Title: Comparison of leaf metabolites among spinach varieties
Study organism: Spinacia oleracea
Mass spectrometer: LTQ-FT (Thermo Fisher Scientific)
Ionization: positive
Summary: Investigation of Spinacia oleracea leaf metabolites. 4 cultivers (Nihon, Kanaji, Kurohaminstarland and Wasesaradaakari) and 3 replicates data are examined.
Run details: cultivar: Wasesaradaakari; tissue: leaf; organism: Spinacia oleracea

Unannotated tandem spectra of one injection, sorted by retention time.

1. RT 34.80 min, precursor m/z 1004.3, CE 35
[570.2, 15%]
[660.3, 22%]
[668.1, 58%]
[680.3, 41%]
[837.3, 23%]
[840.9, 14%]
[948.4, 65%]
[958.5, 100%]
[974.5, 34%]

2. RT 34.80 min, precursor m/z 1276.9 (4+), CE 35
[533.1, 68%]
[987.2, 8%]
[1114.6, 26%]
[1254.0, 71%]
[1259.7, 100%]
[1382.1, 45%]
[1564.6, 32%]
[1641.6, 40%]
[1701.0, 91%]
[1915.1, 32%]

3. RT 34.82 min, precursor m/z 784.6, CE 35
[231.4, 16%]
[387.3, 12%]
[445.2, 12%]
[453.8, 30%]
[495.4, 7%]
[502.5, 62%]
[504.5, 59%]
[520.6, 48%]
[522.2, 11%]
[523.4, 5%]
[554.1, 48%]
[599.3, 15%]
[600.5, 53%]
[601.5, 13%]
[621.0, 16%]
[621.7, 35%]
[643.7, 13%]
[651.8, 100%]
[672.7, 16%]
[735.6, 17%]
[766.4, 7%]

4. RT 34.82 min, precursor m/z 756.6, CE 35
[329.0, 11%]
[329.9, 4%]
[438.2, 29%]
[440.7, 7%]
[478.4, 15%]
[492.4, 8%]
[494.3, 8%]
[496.2, 74%]
[500.4, 100%]
[511.1, 16%]
[545.3, 8%]
[594.5, 9%]
[599.5, 7%]
[600.3, 6%]
[608.3, 5%]
[614.4, 21%]
[615.5, 12%]
[710.2, 13%]
[728.5, 10%]
[737.9, 28%]

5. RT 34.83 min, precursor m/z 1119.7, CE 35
[435.1, 36%]
[541.5, 21%]
[768.4, 36%]
[806.3, 56%]
[839.5, 21%]
[862.7, 30%]
[986.2, 14%]
[1013.5, 32%]
[1059.9, 100%]

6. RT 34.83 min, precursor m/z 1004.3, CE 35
[630.3, 45%]
[662.4, 67%]
[857.0, 52%]
[866.0, 35%]
[871.9, 100%]
[913.6, 23%]
[930.1, 14%]
[958.0, 49%]
[960.4, 31%]
[987.7, 35%]
[989.3, 45%]

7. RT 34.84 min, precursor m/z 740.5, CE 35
[599.4, 100%]

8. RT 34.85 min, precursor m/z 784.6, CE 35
[453.1, 6%]
[502.3, 100%]
[504.5, 50%]
[520.6, 32%]
[522.1, 17%]
[522.8, 6%]
[622.2, 7%]
[654.5, 26%]

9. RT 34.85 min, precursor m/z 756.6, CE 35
[419.4, 21%]
[476.1, 10%]
[478.3, 100%]
[496.2, 98%]
[500.4, 31%]
[506.2, 29%]
[518.6, 18%]
[570.2, 37%]
[601.4, 12%]
[615.7, 6%]
[644.6, 31%]
[689.0, 43%]
[693.3, 22%]
[739.6, 15%]

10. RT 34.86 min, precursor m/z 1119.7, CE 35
[650.4, 33%]
[792.4, 11%]
[812.5, 45%]
[828.7, 20%]
[841.5, 100%]
[972.5, 16%]
[1006.0, 8%]
[1101.6, 22%]

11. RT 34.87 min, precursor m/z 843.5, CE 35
[502.1, 21%]
[523.8, 8%]
[531.2, 34%]
[550.6, 13%]
[563.7, 23%]
[599.7, 13%]
[603.9, 12%]
[605.3, 42%]
[614.2, 44%]
[631.2, 9%]
[637.4, 23%]
[644.5, 10%]
[655.4, 15%]
[660.4, 41%]
[709.1, 24%]
[733.0, 12%]
[749.5, 15%]
[750.7, 13%]
[752.9, 29%]
[822.9, 100%]
[824.3, 31%]
[828.1, 23%]

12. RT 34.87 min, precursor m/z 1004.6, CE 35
[634.6, 12%]
[643.0, 5%]
[663.1, 32%]
[767.1, 22%]
[779.0, 23%]
[837.9, 41%]
[842.5, 12%]
[865.9, 17%]
[868.3, 6%]
[882.4, 26%]
[907.1, 100%]
[945.8, 11%]
[949.6, 11%]
[957.3, 8%]
[958.4, 24%]
[960.5, 13%]
[985.9, 73%]
[989.0, 79%]

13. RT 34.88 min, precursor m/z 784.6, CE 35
[221.1, 10%]
[334.5, 27%]
[335.8, 10%]
[452.9, 19%]
[502.5, 45%]
[504.4, 100%]
[520.6, 8%]
[522.3, 42%]
[553.3, 35%]
[599.5, 17%]
[619.4, 14%]
[621.8, 15%]
[752.5, 7%]

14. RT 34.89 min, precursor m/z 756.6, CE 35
[297.4, 5%]
[419.4, 11%]
[420.4, 8%]
[478.4, 100%]
[492.2, 14%]
[496.5, 41%]
[500.5, 68%]
[502.6, 12%]
[530.1, 6%]
[564.1, 12%]
[571.0, 5%]
[599.5, 9%]
[609.3, 8%]
[621.9, 16%]
[635.5, 17%]
[702.1, 5%]
[721.2, 8%]
[728.1, 17%]
[738.6, 7%]

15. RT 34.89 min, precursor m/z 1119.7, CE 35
[438.2, 9%]
[614.4, 30%]
[653.0, 19%]
[696.6, 68%]
[737.2, 13%]
[773.4, 34%]
[776.2, 7%]
[812.6, 41%]
[870.5, 35%]
[939.5, 19%]
[972.8, 13%]
[990.0, 12%]
[1064.6, 14%]
[1101.3, 100%]

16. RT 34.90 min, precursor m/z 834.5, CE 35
[261.3, 21%]
[313.3, 69%]
[317.3, 13%]
[335.2, 40%]
[539.3, 35%]
[553.7, 10%]
[554.4, 15%]
[561.2, 14%]
[573.3, 71%]
[591.3, 60%]
[607.9, 9%]
[682.3, 15%]
[695.9, 14%]
[738.2, 9%]
[745.3, 12%]
[752.5, 23%]
[781.4, 8%]
[794.0, 10%]
[799.3, 27%]
[802.4, 25%]
[803.1, 22%]
[817.2, 100%]

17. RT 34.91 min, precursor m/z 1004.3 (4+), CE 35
[469.8, 30%]
[632.0, 91%]
[645.8, 19%]
[762.0, 63%]
[802.0, 68%]
[804.2, 23%]
[842.5, 9%]
[863.8, 62%]
[936.5, 42%]
[986.6, 100%]
[1049.7, 35%]
[1132.9, 30%]
[1206.1, 32%]
[1436.8, 40%]

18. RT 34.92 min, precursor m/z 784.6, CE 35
[453.4, 11%]
[478.5, 18%]
[502.3, 91%]
[504.4, 100%]
[520.4, 85%]
[599.1, 6%]
[599.9, 14%]
[601.5, 32%]
[643.4, 19%]
[670.2, 22%]
[679.5, 7%]
[688.0, 7%]
[722.2, 4%]
[732.2, 6%]
[734.0, 23%]

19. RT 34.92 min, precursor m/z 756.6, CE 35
[329.3, 14%]
[476.3, 15%]
[478.1, 26%]
[492.5, 59%]
[496.3, 58%]
[500.2, 100%]
[529.4, 12%]
[545.9, 9%]
[553.4, 34%]
[569.4, 23%]
[599.2, 12%]
[694.1, 20%]
[710.3, 26%]

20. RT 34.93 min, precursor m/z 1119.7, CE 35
[421.0, 27%]
[654.4, 18%]
[818.2, 20%]
[877.4, 17%]
[934.2, 100%]
[957.7, 27%]
[989.3, 15%]
[1088.5, 11%]
[1101.4, 37%]

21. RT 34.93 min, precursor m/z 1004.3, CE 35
[529.5, 13%]
[842.3, 20%]
[885.9, 28%]
[944.4, 100%]
[945.4, 31%]

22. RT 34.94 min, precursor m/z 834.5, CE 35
[261.4, 12%]
[313.4, 32%]
[335.2, 38%]
[397.2, 7%]
[465.1, 8%]
[487.1, 7%]
[538.9, 25%]
[539.5, 9%]
[553.5, 8%]
[561.2, 21%]
[573.5, 86%]
[591.2, 53%]
[681.6, 13%]
[682.5, 7%]
[696.1, 24%]
[752.2, 32%]
[752.9, 12%]
[781.1, 16%]
[793.8, 24%]
[799.3, 41%]
[802.7, 29%]
[817.1, 100%]

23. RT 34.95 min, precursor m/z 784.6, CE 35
[352.2, 20%]
[374.3, 12%]
[453.0, 43%]
[454.4, 15%]
[502.2, 100%]
[502.8, 10%]
[504.5, 92%]
[520.4, 29%]
[522.3, 88%]
[599.3, 25%]
[641.9, 9%]
[748.1, 55%]
[766.8, 5%]

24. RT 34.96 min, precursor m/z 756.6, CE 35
[428.8, 36%]
[441.1, 49%]
[478.3, 66%]
[491.3, 10%]
[494.5, 47%]
[496.5, 52%]
[500.3, 100%]
[518.3, 61%]
[538.2, 42%]
[599.9, 31%]
[614.2, 51%]
[668.0, 58%]
[690.8, 57%]
[710.3, 100%]
[736.9, 48%]
[738.6, 29%]

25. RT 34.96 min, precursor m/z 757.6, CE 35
[273.2, 18%]
[329.3, 30%]
[388.9, 40%]
[427.4, 54%]
[477.5, 34%]
[478.3, 21%]
[496.2, 52%]
[497.4, 77%]
[500.3, 100%]
[501.4, 58%]
[506.2, 46%]
[518.4, 23%]
[531.3, 38%]
[573.8, 15%]
[574.4, 48%]
[595.2, 32%]
[629.3, 28%]
[690.1, 38%]
[715.3, 26%]
[739.1, 15%]

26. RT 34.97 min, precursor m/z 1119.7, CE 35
[374.3, 95%]
[501.4, 63%]
[647.3, 42%]
[745.1, 32%]
[811.4, 31%]
[939.3, 100%]
[957.2, 22%]

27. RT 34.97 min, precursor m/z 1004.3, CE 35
[725.9, 15%]
[742.3, 19%]
[842.2, 100%]
[921.7, 53%]
[945.4, 15%]
[946.1, 11%]
[948.8, 11%]
[958.8, 13%]
[961.7, 45%]
[985.9, 9%]
[986.7, 30%]

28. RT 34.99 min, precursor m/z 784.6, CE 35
[338.9, 6%]
[445.3, 25%]
[454.4, 10%]
[478.4, 7%]
[502.3, 100%]
[502.9, 17%]
[504.5, 18%]
[520.4, 29%]
[522.5, 54%]
[525.6, 11%]
[548.0, 52%]
[599.5, 14%]
[601.7, 7%]
[671.0, 19%]
[726.1, 20%]
[737.5, 39%]
[757.3, 9%]

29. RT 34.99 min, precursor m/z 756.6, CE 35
[254.3, 7%]
[314.1, 5%]
[348.5, 15%]
[421.2, 36%]
[455.6, 5%]
[478.3, 93%]
[495.9, 13%]
[496.5, 47%]
[500.3, 100%]
[518.0, 6%]
[519.7, 20%]
[530.7, 8%]
[537.6, 10%]
[553.8, 26%]
[600.4, 5%]
[601.4, 33%]
[609.4, 10%]
[675.6, 6%]
[689.4, 26%]
[698.8, 6%]
[710.0, 9%]
[738.1, 6%]

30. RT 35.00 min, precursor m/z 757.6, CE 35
[388.2, 14%]
[437.3, 5%]
[478.4, 53%]
[479.5, 82%]
[491.4, 13%]
[496.4, 62%]
[497.4, 26%]
[500.2, 100%]
[501.1, 43%]
[518.3, 11%]
[519.5, 9%]
[521.2, 12%]
[574.5, 7%]
[595.3, 46%]
[599.3, 10%]
[661.3, 18%]
[701.3, 8%]
[703.5, 16%]
[708.6, 19%]
[710.9, 36%]
[715.4, 11%]
[721.7, 9%]

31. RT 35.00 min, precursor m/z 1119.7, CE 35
[812.5, 45%]
[828.1, 53%]
[921.3, 50%]
[948.4, 41%]
[957.3, 100%]
[1025.0, 19%]
[1056.7, 15%]

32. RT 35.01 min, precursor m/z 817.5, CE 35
[261.4, 7%]
[313.3, 35%]
[317.2, 13%]
[335.5, 16%]
[440.0, 7%]
[445.7, 4%]
[499.3, 5%]
[507.1, 7%]
[539.2, 24%]
[561.2, 33%]
[573.4, 33%]
[591.2, 100%]
[681.5, 4%]
[687.2, 8%]
[743.2, 4%]
[745.1, 14%]
[763.4, 5%]
[781.3, 8%]
[799.3, 35%]

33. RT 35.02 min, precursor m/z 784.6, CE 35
[335.4, 25%]
[448.4, 15%]
[453.0, 45%]
[454.2, 22%]
[502.5, 90%]
[503.2, 24%]
[504.4, 100%]
[520.0, 57%]
[520.6, 27%]
[522.5, 67%]
[553.8, 35%]
[599.4, 4%]
[601.2, 61%]
[643.5, 11%]
[693.0, 85%]
[702.4, 29%]
[717.0, 38%]

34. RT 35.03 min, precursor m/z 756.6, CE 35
[306.4, 11%]
[378.1, 20%]
[419.3, 5%]
[422.3, 5%]
[424.3, 14%]
[448.7, 6%]
[475.6, 11%]
[478.6, 22%]
[496.3, 100%]
[500.3, 82%]
[520.4, 11%]
[569.8, 14%]
[594.3, 29%]
[599.7, 8%]
[605.3, 15%]
[615.7, 12%]
[659.3, 21%]
[720.6, 12%]
[739.4, 20%]

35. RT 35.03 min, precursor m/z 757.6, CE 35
[456.2, 13%]
[478.4, 22%]
[479.1, 11%]
[491.5, 10%]
[495.3, 22%]
[496.3, 54%]
[497.3, 21%]
[500.4, 100%]
[501.5, 27%]
[519.5, 13%]
[523.7, 23%]
[530.6, 16%]
[595.4, 11%]
[615.3, 14%]
[619.3, 10%]
[623.1, 12%]
[674.7, 17%]
[699.2, 17%]
[711.6, 26%]
[721.6, 14%]
[737.5, 18%]
[757.7, 19%]

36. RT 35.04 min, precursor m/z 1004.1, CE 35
[392.4, 40%]
[555.2, 30%]
[599.2, 27%]
[823.6, 84%]
[900.9, 100%]

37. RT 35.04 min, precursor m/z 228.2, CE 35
[95.3, 6%]
[97.2, 4%]
[151.3, 4%]
[175.2, 60%]
[193.2, 100%]
[210.2, 50%]
[211.2, 75%]

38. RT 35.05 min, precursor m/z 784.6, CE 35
[307.3, 9%]
[313.5, 7%]
[445.4, 17%]
[502.4, 100%]
[504.5, 18%]
[518.1, 26%]
[520.5, 77%]
[522.4, 47%]
[559.3, 7%]
[601.4, 6%]
[621.8, 14%]
[647.4, 5%]
[775.0, 33%]

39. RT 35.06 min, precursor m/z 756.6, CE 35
[281.1, 6%]
[291.1, 6%]
[478.5, 52%]
[496.4, 88%]
[500.3, 100%]
[507.2, 10%]
[518.3, 4%]
[530.2, 13%]
[573.5, 8%]
[594.2, 5%]
[601.5, 27%]
[609.6, 7%]
[613.0, 21%]
[657.2, 10%]
[719.4, 10%]
[738.6, 9%]

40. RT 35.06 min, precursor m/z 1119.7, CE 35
[810.3, 100%]

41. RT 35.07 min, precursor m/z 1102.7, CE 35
[458.3, 5%]
[485.3, 14%]
[486.3, 24%]
[598.3, 5%]
[608.4, 7%]
[647.3, 30%]
[648.4, 36%]
[665.2, 58%]
[666.2, 100%]
[731.5, 4%]
[892.7, 10%]
[971.5, 8%]
[1044.4, 26%]
[1084.6, 46%]

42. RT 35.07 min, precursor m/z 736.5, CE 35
[595.3, 100%]

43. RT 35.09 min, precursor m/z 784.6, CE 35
[319.3, 18%]
[453.3, 28%]
[501.9, 59%]
[502.6, 36%]
[504.1, 45%]
[520.3, 20%]
[522.4, 100%]
[599.3, 8%]
[738.4, 10%]
[750.9, 12%]
[764.1, 32%]

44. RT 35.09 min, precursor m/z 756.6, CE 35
[267.2, 12%]
[291.2, 8%]
[478.5, 9%]
[491.4, 9%]
[496.3, 18%]
[500.4, 100%]
[504.3, 20%]
[506.3, 15%]
[518.5, 20%]
[530.4, 14%]
[571.6, 18%]
[573.1, 4%]
[573.7, 7%]
[599.2, 7%]
[613.7, 7%]
[614.5, 5%]
[693.6, 20%]
[737.6, 10%]
[739.6, 14%]

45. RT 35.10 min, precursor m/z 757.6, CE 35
[371.0, 27%]
[433.2, 15%]
[469.6, 27%]
[478.3, 77%]
[479.3, 28%]
[494.2, 19%]
[495.3, 12%]
[496.3, 100%]
[500.3, 73%]
[501.4, 77%]
[525.2, 8%]
[546.2, 15%]
[564.9, 7%]
[573.3, 70%]
[573.9, 24%]
[595.3, 60%]
[600.2, 24%]
[603.7, 35%]
[607.2, 25%]
[631.6, 7%]
[711.2, 43%]
[738.6, 14%]

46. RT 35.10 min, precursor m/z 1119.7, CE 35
[447.2, 13%]
[493.0, 22%]
[615.3, 100%]
[632.3, 30%]
[784.7, 51%]
[810.9, 14%]
[943.2, 37%]
[956.9, 33%]
[1061.8, 15%]
[1100.9, 37%]

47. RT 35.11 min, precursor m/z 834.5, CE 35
[261.2, 10%]
[313.4, 55%]
[335.2, 27%]
[337.4, 7%]
[465.3, 10%]
[539.2, 36%]
[554.5, 16%]
[561.4, 27%]
[573.4, 93%]
[591.4, 62%]
[608.3, 6%]
[695.9, 31%]
[739.1, 8%]
[745.4, 10%]
[752.4, 44%]
[785.5, 7%]
[793.7, 42%]
[799.0, 12%]
[799.6, 8%]
[802.3, 23%]
[803.0, 33%]
[817.1, 100%]

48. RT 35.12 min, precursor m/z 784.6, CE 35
[310.1, 38%]
[317.4, 11%]
[387.5, 33%]
[443.5, 55%]
[448.4, 35%]
[453.0, 13%]
[462.1, 22%]
[502.1, 100%]
[504.4, 77%]
[520.3, 72%]
[521.8, 8%]
[553.9, 80%]
[601.6, 70%]
[609.5, 29%]
[610.3, 8%]
[622.6, 23%]
[665.1, 19%]
[703.1, 16%]
[723.7, 67%]
[737.9, 52%]
[741.5, 56%]
[765.9, 20%]

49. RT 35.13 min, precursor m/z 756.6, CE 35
[329.2, 11%]
[424.2, 20%]
[430.4, 48%]
[474.2, 22%]
[478.3, 37%]
[491.3, 16%]
[496.4, 75%]
[500.4, 100%]
[518.4, 19%]
[519.6, 16%]
[530.5, 19%]
[531.8, 38%]
[536.3, 7%]
[552.1, 43%]
[553.3, 54%]
[573.6, 11%]
[627.3, 43%]
[720.5, 14%]
[739.0, 22%]

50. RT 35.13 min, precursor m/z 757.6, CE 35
[363.1, 12%]
[413.5, 33%]
[435.9, 8%]
[455.8, 28%]
[478.3, 79%]
[479.2, 23%]
[496.3, 71%]
[497.4, 12%]
[500.4, 100%]
[501.1, 35%]
[507.2, 12%]
[517.8, 39%]
[518.5, 19%]
[573.4, 10%]
[585.4, 8%]
[595.6, 28%]
[602.7, 14%]
[617.0, 12%]
[622.5, 17%]
[659.0, 23%]
[696.0, 10%]
[724.8, 33%]

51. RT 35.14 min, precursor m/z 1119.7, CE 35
[572.3, 29%]
[650.3, 24%]
[768.2, 64%]
[795.7, 68%]
[870.0, 71%]
[939.5, 75%]
[957.8, 58%]
[963.0, 89%]
[1035.8, 100%]
[1073.1, 89%]

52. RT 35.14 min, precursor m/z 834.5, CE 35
[313.2, 66%]
[317.4, 11%]
[335.3, 38%]
[465.1, 12%]
[539.1, 37%]
[555.7, 8%]
[561.3, 35%]
[573.4, 90%]
[591.2, 84%]
[681.9, 21%]
[696.0, 26%]
[738.8, 14%]
[745.3, 11%]
[752.5, 51%]
[781.2, 12%]
[793.7, 18%]
[794.5, 10%]
[799.3, 50%]
[802.6, 68%]
[811.2, 8%]
[816.6, 33%]
[817.3, 100%]

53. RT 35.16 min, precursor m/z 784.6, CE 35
[268.4, 12%]
[331.2, 8%]
[387.5, 4%]
[469.0, 5%]
[502.4, 73%]
[503.2, 40%]
[504.5, 100%]
[520.2, 46%]
[522.5, 35%]
[530.0, 22%]
[553.5, 52%]
[599.2, 9%]
[622.0, 16%]
[643.5, 20%]
[660.7, 13%]
[709.2, 10%]
[765.4, 16%]
[766.2, 14%]

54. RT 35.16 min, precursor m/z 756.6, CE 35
[321.9, 12%]
[330.2, 11%]
[396.9, 30%]
[478.4, 91%]
[491.4, 5%]
[495.9, 49%]
[496.5, 58%]
[500.4, 100%]
[502.4, 17%]
[518.0, 21%]
[566.2, 31%]
[573.6, 10%]
[598.1, 7%]
[599.5, 40%]
[608.1, 12%]
[615.6, 12%]
[682.7, 26%]
[738.5, 6%]

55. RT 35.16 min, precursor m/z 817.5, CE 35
[261.4, 17%]
[313.3, 54%]
[317.4, 5%]
[335.2, 42%]
[433.3, 5%]
[439.6, 12%]
[451.3, 6%]
[525.5, 5%]
[539.1, 39%]
[561.2, 32%]
[573.4, 34%]
[591.3, 100%]
[615.5, 8%]
[627.3, 6%]
[672.6, 7%]
[686.8, 7%]
[745.1, 16%]
[763.1, 22%]
[771.3, 6%]
[781.3, 16%]
[798.7, 8%]
[799.4, 67%]

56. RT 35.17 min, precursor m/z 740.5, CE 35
[599.4, 100%]

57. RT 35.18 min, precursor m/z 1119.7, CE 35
[773.5, 100%]
[820.9, 28%]
[893.5, 81%]
[938.3, 73%]
[956.3, 93%]

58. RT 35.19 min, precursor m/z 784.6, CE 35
[249.5, 10%]
[453.1, 63%]
[454.1, 100%]
[491.6, 22%]
[502.2, 39%]
[504.6, 98%]
[522.4, 49%]
[528.0, 17%]
[553.3, 67%]
[599.4, 20%]
[601.2, 44%]
[610.4, 58%]
[738.3, 22%]
[740.2, 19%]

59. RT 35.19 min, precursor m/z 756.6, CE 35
[317.2, 8%]
[418.9, 6%]
[478.3, 100%]
[491.5, 15%]
[496.5, 37%]
[500.1, 25%]
[518.4, 7%]
[599.3, 8%]
[615.5, 10%]
[627.0, 11%]
[651.0, 12%]
[665.9, 31%]
[710.0, 20%]
[712.5, 11%]
[738.6, 18%]

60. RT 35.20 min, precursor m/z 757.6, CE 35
[318.6, 9%]
[327.0, 6%]
[333.0, 6%]
[381.6, 13%]
[478.4, 24%]
[479.5, 17%]
[496.1, 76%]
[496.9, 33%]
[497.6, 15%]
[500.3, 47%]
[501.4, 100%]
[505.5, 6%]
[595.4, 19%]
[603.9, 6%]
[610.5, 9%]
[612.0, 7%]
[671.6, 5%]
[720.9, 6%]
[733.4, 10%]
[738.0, 13%]
[739.3, 11%]
[745.1, 16%]

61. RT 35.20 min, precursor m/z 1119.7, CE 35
[829.4, 100%]
[846.4, 66%]
[957.0, 20%]
[970.4, 16%]
[1101.7, 37%]

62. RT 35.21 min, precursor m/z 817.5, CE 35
[261.3, 14%]
[313.3, 48%]
[317.1, 14%]
[335.4, 14%]
[353.4, 6%]
[439.3, 6%]
[441.9, 5%]
[451.3, 11%]
[465.3, 7%]
[469.3, 5%]
[507.3, 6%]
[539.3, 32%]
[561.2, 21%]
[573.4, 55%]
[591.2, 100%]
[615.4, 10%]
[627.3, 7%]
[745.2, 18%]
[763.2, 8%]
[781.5, 17%]
[794.5, 8%]
[799.4, 64%]

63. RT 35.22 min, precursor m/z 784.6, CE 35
[257.9, 12%]
[472.2, 11%]
[502.3, 39%]
[504.4, 100%]
[520.4, 56%]
[521.3, 18%]
[522.5, 35%]
[528.6, 10%]
[599.5, 16%]
[601.4, 22%]
[641.2, 10%]
